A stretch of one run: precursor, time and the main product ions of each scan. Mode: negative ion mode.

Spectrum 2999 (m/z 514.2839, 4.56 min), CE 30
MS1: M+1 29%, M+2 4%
vs > 50 %:
514.2841
w ≤ 5 %:
227.0169

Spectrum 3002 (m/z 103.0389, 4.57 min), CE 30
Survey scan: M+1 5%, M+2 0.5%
vs > 50 %:
103.0390 57.0334
w ≤ 5 %:
85.0284 101.0232

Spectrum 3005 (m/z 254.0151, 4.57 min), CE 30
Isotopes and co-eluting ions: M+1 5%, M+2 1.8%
vs > 50 %:
61.9873

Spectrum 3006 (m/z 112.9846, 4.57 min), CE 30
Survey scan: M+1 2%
vs > 50 %:
68.9947
w ≤ 5 %:
112.9840

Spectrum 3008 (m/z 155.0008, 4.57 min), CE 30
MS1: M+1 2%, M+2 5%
vs > 50 %:
59.0127
w ≤ 5 %:
136.9358

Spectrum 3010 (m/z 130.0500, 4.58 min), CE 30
vs > 50 %:
87.0440 64.4483 69.8229 66.9076

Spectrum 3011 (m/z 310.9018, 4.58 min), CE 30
vs > 50 %:
274.8807 292.8913
w ≤ 5 %:
232.9243

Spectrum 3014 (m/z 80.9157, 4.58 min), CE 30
vs > 50 %:
80.9158
w ≤ 5 %:
80.8687 80.9617

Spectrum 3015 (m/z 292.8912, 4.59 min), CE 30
vs > 50 %:
274.8808
s 20–50 %:
292.8913
m 5–20 %:
232.9244

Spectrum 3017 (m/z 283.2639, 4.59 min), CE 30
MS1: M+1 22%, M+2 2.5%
vs > 50 %:
283.2640
w ≤ 5 %:
283.1103

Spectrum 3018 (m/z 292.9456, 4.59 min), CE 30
vs > 50 %:
274.8807
m 5–20 %:
232.9243

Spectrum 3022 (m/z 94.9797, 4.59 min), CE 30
vs > 50 %:
94.9797
s 20–50 %:
76.9689 79.9562

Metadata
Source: Mus musculus
Acquired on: Thermo Q Exactive HF-X Orbitrap
Sample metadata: extract: acetonitrile/methanol/water 4/4/2; genotype: wild type; method: HILIC negative mode; treatment: fed (control); material: Liver
Study: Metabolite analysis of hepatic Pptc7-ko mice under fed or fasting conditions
